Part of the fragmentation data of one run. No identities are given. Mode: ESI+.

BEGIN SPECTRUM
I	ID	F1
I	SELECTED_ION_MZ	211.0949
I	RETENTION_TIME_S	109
# m/z	abundance
149.059	100
105.034	78
203.146	38
123.043	37
162.009	37
196.125	36
165.093	33
167.073	33
211.091	31
177.094	28
195.123	28
175.110	24
175.021	13
95.082	8
100.082	8
END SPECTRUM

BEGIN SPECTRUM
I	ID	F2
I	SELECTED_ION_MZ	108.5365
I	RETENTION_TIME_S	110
# m/z	abundance
98.513	100
87.002	39
97.582	32
96.009	29
99.448	4
END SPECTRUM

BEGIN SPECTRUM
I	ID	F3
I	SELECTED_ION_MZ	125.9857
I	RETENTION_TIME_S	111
# m/z	abundance
99.056	100
END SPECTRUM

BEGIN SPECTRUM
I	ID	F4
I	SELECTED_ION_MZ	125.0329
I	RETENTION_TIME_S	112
# m/z	abundance
82.038	100
106.954	67
90.022	66
93.957	54
106.991	45
125.032	44
END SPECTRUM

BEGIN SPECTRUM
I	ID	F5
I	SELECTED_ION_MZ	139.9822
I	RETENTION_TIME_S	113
# m/z	abundance
139.981	100
113.094	88
126.027	73
102.969	70
97.063	64
83.052	62
98.987	62
116.960	62
116.974	62
122.973	57
123.079	57
80.945	56
115.962	50
81.945	41
103.097	33
END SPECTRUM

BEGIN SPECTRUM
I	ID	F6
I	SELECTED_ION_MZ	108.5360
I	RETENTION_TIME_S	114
# m/z	abundance
98.511	100
87.000	67
97.515	67
90.947	27
END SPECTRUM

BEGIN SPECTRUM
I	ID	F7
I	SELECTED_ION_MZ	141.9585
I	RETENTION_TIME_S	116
# m/z	abundance
111.034	100
116.966	91
125.095	76
100.951	73
107.085	70
125.116	69
95.084	67
120.925	40
106.939	39
END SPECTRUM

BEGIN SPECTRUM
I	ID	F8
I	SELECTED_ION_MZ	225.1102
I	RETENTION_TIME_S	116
# m/z	abundance
207.144	100
225.111	56
206.098	55
143.962	53
149.991	47
113.967	46
121.104	41
212.950	39
178.962	38
209.158	34
190.868	23
203.980	19
160.976	14
159.971	12
END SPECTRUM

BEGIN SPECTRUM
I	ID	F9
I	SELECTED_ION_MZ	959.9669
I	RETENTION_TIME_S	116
# m/z	abundance
959.965	100
825.379	44
618.947	43
220.925	41
957.965	41
334.233	39
497.054	38
825.127	37
420.942	36
668.786	32
685.812	31
880.905	28
771.069	27
904.090	27
800.918	23
906.674	22
538.790	19
848.503	17
626.487	10
END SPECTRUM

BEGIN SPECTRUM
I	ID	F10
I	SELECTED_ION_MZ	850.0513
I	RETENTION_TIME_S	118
# m/z	abundance
807.993	100
287.107	42
254.982	41
185.060	39
688.954	39
381.043	38
239.105	36
850.052	36
677.000	35
567.083	32
808.997	32
516.940	30
675.971	28
745.532	26
451.943	23
563.982	23
733.994	21
810.036	20
651.116	17
808.090	8
END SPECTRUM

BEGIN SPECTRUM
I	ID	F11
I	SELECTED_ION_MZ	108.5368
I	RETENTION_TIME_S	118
# m/z	abundance
98.512	100
77.995	54
87.003	50
101.156	32
END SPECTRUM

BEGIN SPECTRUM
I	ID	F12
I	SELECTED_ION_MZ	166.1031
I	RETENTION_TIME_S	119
# m/z	abundance
151.096	100
145.020	53
149.116	39
116.970	36
84.963	34
126.054	31
111.044	27
166.106	21
162.805	14
END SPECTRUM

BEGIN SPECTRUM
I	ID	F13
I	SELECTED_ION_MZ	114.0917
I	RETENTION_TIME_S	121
# m/z	abundance
114.093	100
113.064	13
114.270	4
114.425	3
END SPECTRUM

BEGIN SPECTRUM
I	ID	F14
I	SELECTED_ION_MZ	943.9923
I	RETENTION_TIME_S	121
# m/z	abundance
943.994	100
680.087	24
745.082	22
412.490	21
789.120	18
370.121	17
482.994	16
857.177	16
770.661	15
710.976	15
922.021	15
680.165	14
335.025	13
483.654	13
869.291	13
418.149	12
795.740	12
472.976	11
285.899	11
563.113	11
808.701	10
832.791	10
613.061	8
329.030	6
270.950	2
END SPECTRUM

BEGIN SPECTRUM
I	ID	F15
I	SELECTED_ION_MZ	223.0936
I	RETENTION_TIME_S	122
# m/z	abundance
223.095	100
113.967	83
177.102	80
99.048	76
191.080	69
221.150	67
207.098	65
141.957	58
125.096	53
149.102	49
179.105	36
207.144	36
176.975	35
200.973	21
END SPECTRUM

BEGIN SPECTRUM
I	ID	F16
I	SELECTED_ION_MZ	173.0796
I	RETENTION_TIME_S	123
# m/z	abundance
173.079	100
90.903	37
109.071	36
140.032	34
138.044	30
137.095	29
128.107	29
142.039	23
130.985	22
114.092	20
END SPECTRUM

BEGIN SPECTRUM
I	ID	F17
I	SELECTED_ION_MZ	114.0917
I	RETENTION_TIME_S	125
# m/z	abundance
114.092	100
87.122	9
END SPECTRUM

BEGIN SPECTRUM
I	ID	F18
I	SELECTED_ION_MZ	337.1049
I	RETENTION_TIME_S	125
# m/z	abundance
217.074	100
145.068	98
220.028	98
258.863	98
228.076	80
138.060	75
181.085	75
300.980	70
333.749	67
194.946	65
335.182	63
301.132	53
184.101	47
END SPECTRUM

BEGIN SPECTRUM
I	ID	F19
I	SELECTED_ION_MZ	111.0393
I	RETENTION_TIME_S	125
# m/z	abundance
99.018	100
105.015	94
108.021	91
END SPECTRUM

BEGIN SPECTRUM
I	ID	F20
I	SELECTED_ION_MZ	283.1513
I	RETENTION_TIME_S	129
# m/z	abundance
283.151	100
241.033	44
217.080	42
114.085	39
265.261	36
117.996	32
249.077	32
251.095	32
99.044	29
223.093	26
266.145	26
222.114	24
224.024	24
238.908	24
264.103	22
246.037	16
109.073	15
267.035	15
219.120	11
185.149	9
END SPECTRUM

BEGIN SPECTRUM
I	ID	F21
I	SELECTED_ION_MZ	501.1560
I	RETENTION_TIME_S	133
# m/z	abundance
501.156	100
137.062	58
251.124	22
173.151	21
281.139	21
319.089	17
483.357	17
269.173	16
303.122	16
341.221	16
349.051	15
414.997	15
482.204	15
498.198	15
299.135	15
360.233	15
445.187	13
289.149	12
301.142	10
255.118	10
199.031	9
347.055	9
499.157	9
499.197	9
459.140	8
279.126	8
255.198	8
END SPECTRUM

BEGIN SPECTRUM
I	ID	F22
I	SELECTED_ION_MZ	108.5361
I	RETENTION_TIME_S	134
# m/z	abundance
96.007	100
87.009	65
105.011	60
98.014	59
86.003	55
END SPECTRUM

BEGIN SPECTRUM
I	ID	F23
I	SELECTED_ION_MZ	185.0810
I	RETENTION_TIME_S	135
# m/z	abundance
185.078	100
144.000	75
149.029	74
127.076	59
123.114	55
109.034	51
125.060	47
123.078	46
113.962	43
159.966	41
104.034	41
99.042	30
154.035	29
162.052	27
153.050	26
END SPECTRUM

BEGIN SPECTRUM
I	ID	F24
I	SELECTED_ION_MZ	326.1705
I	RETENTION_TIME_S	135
# m/z	abundance
326.167	100
280.163	28
246.127	28
257.027	25
307.105	24
170.984	24
263.154	24
247.145	23
265.154	22
283.199	22
282.177	20
289.189	18
262.148	16
285.318	15
172.994	15
277.140	15
121.058	14
324.151	13
END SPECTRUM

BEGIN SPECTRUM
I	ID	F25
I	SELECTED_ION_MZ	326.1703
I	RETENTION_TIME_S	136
# m/z	abundance
280.164	100
326.170	82
203.121	77
311.300	73
246.127	64
186.122	56
216.784	56
173.002	52
307.234	50
220.880	44
291.095	44
121.067	43
181.047	43
197.120	41
266.155	40
189.084	39
309.192	38
291.167	36
223.025	35
241.017	35
281.168	35
180.991	34
218.083	33
265.098	31
262.152	23
END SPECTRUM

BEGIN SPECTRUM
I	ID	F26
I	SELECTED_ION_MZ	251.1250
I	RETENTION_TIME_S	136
# m/z	abundance
251.128	100
215.136	45
127.085	43
189.057	41
205.021	37
235.143	29
200.072	28
219.108	28
217.153	25
170.135	22
148.990	22
123.078	20
235.098	13
197.081	10
END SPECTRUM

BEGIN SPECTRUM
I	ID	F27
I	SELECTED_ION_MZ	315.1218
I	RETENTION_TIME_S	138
# m/z	abundance
123.123	100
263.086	76
102.094	61
211.079	57
299.165	55
237.053	54
279.236	51
149.058	48
291.021	48
105.068	47
115.037	43
190.067	43
220.795	43
281.169	42
137.055	41
298.090	39
281.136	39
313.271	38
250.082	36
296.914	35
182.089	33
199.064	32
226.928	32
275.901	30
279.136	28
282.180	23
253.106	22
263.134	18
END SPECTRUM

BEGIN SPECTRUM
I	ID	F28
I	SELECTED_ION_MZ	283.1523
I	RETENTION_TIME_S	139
# m/z	abundance
283.154	100
267.155	43
174.968	31
149.126	29
267.038	29
281.149	29
139.083	28
251.124	28
223.099	25
166.093	24
261.039	24
247.133	23
240.105	22
155.103	22
206.861	22
243.239	20
164.205	20
201.100	20
225.108	20
113.092	19
181.161	18
224.137	17
193.080	17
249.156	16
250.271	9
161.054	7
END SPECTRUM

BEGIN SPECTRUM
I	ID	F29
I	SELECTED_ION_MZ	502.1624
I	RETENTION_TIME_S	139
# m/z	abundance
502.156	100
415.467	96
287.114	76
186.084	68
285.113	68
229.068	67
209.158	59
224.089	57
222.150	56
243.155	55
262.084	54
499.193	53
241.143	52
316.074	51
299.145	47
369.976	47
300.164	46
458.234	46
203.064	45
223.120	45
294.132	45
265.144	43
181.050	42
209.014	42
255.112	42
271.114	41
341.181	41
409.169	40
END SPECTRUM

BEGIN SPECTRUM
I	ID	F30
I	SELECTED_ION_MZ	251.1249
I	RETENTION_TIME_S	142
# m/z	abundance
251.128	100
215.128	45
198.137	35
158.061	29
193.066	29
119.002	28
205.012	27
143.109	26
178.130	24
228.882	21
235.113	21
143.031	20
204.080	19
246.923	17
217.191	17
205.049	15
229.083	11
205.118	8
117.911	6
END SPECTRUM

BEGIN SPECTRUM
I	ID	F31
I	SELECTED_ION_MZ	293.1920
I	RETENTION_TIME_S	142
# m/z	abundance
211.094	100
111.080	99
274.078	99
219.223	86
193.132	85
221.073	82
146.085	78
282.007	75
202.122	73
248.077	73
123.120	71
202.108	71
160.061	69
134.070	67
102.094	64
202.114	64
247.126	62
251.095	62
99.082	55
232.984	49
240.077	47
132.070	45
275.221	36
233.227	34
86.059	27
END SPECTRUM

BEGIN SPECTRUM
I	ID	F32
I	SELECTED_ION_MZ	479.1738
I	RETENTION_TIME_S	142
# m/z	abundance
185.080	100
227.089	66
210.086	63
209.082	53
197.083	46
97.033	43
281.100	42
186.082	39
263.097	38
281.023	34
167.072	32
195.079	30
264.104	28
133.051	28
208.029	28
268.163	25
368.066	25
224.107	25
317.118	24
116.045	24
207.095	24
189.054	24
107.052	23
145.049	23
391.121	23
361.048	23
87.046	22
182.070	22
END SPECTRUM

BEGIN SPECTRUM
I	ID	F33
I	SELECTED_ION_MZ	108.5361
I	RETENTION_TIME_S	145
# m/z	abundance
98.512	100
87.004	38
96.007	35
97.515	10
END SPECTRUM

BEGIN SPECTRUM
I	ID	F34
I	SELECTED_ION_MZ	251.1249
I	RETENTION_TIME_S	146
# m/z	abundance
251.124	100
215.126	17
216.114	16
189.098	15
117.090	14
124.124	13
145.097	12
177.065	12
217.171	12
199.059	12
169.125	10
232.190	8
189.125	7
233.157	4
END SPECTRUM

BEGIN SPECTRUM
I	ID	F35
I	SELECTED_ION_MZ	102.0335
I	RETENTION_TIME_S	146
# m/z	abundance
88.025	100
79.016	68
97.028	50
98.933	27
89.896	18
88.071	13
88.107	8
END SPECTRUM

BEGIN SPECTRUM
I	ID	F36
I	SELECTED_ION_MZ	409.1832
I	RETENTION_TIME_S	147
# m/z	abundance
409.189	100
239.078	42
267.155	31
406.776	29
184.987	25
225.024	25
263.009	24
168.126	23
320.141	23
255.782	20
299.031	20
95.086	18
382.196	18
195.099	17
135.084	16
393.223	15
310.028	15
284.047	15
280.127	14
393.195	13
375.117	11
253.052	11
407.213	8
306.861	6
368.173	5
END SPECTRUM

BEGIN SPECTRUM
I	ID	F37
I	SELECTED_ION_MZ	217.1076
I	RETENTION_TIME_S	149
# m/z	abundance
217.105	100
199.099	56
198.112	44
193.033	38
174.971	34
111.044	33
171.036	32
153.088	30
173.082	30
199.168	29
171.077	27
135.080	26
129.051	23
201.047	19
201.143	19
201.109	8
END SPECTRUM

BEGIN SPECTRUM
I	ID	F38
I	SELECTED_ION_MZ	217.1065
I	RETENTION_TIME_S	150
# m/z	abundance
217.109	100
173.079	62
122.106	35
155.075	33
210.035	31
198.059	28
199.062	28
201.106	28
165.119	24
183.097	24
153.086	24
111.045	21
83.050	14
203.881	14
200.247	8
END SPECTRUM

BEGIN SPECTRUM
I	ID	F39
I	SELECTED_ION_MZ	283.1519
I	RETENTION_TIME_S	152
# m/z	abundance
283.153	100
225.024	25
265.145	25
161.084	22
227.081	22
74.906	21
99.049	20
97.066	20
221.011	19
123.120	19
206.073	19
185.095	18
213.039	17
159.000	15
248.137	15
248.892	14
263.102	12
233.063	11
281.129	5
189.081	4
END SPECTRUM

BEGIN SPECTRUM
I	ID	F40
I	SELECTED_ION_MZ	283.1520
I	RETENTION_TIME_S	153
# m/z	abundance
283.154	100
123.118	16
243.052	15
111.044	14
151.145	14
281.033	13
143.140	13
264.989	13
219.144	12
260.102	12
96.087	12
265.140	12
273.091	12
134.102	11
223.090	11
264.775	11
212.060	10
247.134	10
243.127	9
259.026	9
151.072	7
262.245	7
266.142	7
270.038	7
208.006	7
135.082	7
279.033	6
263.915	5
END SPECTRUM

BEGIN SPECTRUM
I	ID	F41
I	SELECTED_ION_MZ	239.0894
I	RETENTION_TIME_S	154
# m/z	abundance
239.087	100
183.088	31
117.090	30
181.079	22
193.036	20
195.065	19
223.138	19
125.096	18
215.040	16
162.024	16
179.116	15
150.099	14
187.110	13
213.989	13
204.134	12
END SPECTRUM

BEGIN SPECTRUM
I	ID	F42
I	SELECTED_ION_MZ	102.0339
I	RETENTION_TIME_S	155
# m/z	abundance
90.524	100
82.538	52
79.018	48
END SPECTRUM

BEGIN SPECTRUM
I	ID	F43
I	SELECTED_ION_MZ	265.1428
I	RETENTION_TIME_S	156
# m/z	abundance
231.120	100
221.159	76
116.067	39
121.067	34
154.866	34
159.119	34
205.089	34
173.096	33
217.121	33
194.125	32
236.129	32
187.072	31
162.181	30
205.038	30
248.134	30
181.082	29
259.109	29
203.132	28
135.082	27
185.136	26
162.100	26
189.123	26
249.112	25
137.032	24
211.106	24
249.156	23
175.105	22
203.087	22
END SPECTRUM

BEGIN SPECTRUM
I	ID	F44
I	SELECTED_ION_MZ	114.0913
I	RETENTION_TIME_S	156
# m/z	abundance
114.092	100
113.988	23
114.328	9
114.209	5
END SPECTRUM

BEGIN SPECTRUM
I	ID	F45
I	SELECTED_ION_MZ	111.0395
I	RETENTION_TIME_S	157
# m/z	abundance
99.014	100
87.003	87
88.025	87
97.029	72
83.055	34
END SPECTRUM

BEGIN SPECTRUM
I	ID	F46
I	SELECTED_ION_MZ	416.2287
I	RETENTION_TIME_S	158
# m/z	abundance
416.224	100
123.118	47
216.121	41
159.066	22
265.164	20
126.065	19
139.046	17
235.141	17
202.104	16
243.121	16
217.127	15
245.137	15
202.176	14
235.092	14
279.173	13
335.189	13
387.156	13
121.100	13
128.048	12
242.145	12
157.090	12
311.746	12
208.055	12
310.056	12
298.190	11
167.068	11
368.101	11
141.055	11
END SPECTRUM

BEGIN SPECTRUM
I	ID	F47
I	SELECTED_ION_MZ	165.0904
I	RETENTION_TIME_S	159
# m/z	abundance
165.091	100
147.082	94
87.044	87
131.067	87
124.084	73
120.984	68
123.041	55
122.071	47
END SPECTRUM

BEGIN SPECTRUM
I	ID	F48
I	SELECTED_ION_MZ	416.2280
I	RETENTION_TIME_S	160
# m/z	abundance
202.106	100
416.226	66
120.084	41
401.146	31
219.062	30
346.082	30
216.129	29
249.143	29
391.121	29
94.079	28
173.085	28
143.104	26
292.107	25
165.096	25
277.074	24
398.297	22
167.081	22
175.002	22
356.169	22
304.065	21
341.229	21
223.161	21
157.098	20
239.092	19
402.960	19
232.175	18
351.044	18
130.085	17
END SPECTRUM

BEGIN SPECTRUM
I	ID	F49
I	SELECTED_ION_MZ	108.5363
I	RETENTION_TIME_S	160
# m/z	abundance
86.008	100
96.013	90
105.011	76
87.001	66
90.949	56
98.862	43
99.086	40
98.923	17
86.051	11
END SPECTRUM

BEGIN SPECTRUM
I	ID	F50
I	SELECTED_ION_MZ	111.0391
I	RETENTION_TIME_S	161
# m/z	abundance
87.007	100
99.014	88
94.063	85
88.023	69
END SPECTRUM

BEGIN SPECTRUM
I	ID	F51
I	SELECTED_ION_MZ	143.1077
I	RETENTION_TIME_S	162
# m/z	abundance
100.038	100
102.032	97
127.011	95
111.036	87
84.959	82
125.096	82
143.107	79
END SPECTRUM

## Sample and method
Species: Homo sapiens
Mass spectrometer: maXis
Sample: clinical group: healthy; material: skin swab; extract: ethanol-water (1:1); method: C18 reverse phase, ESI positive, maXis
Study: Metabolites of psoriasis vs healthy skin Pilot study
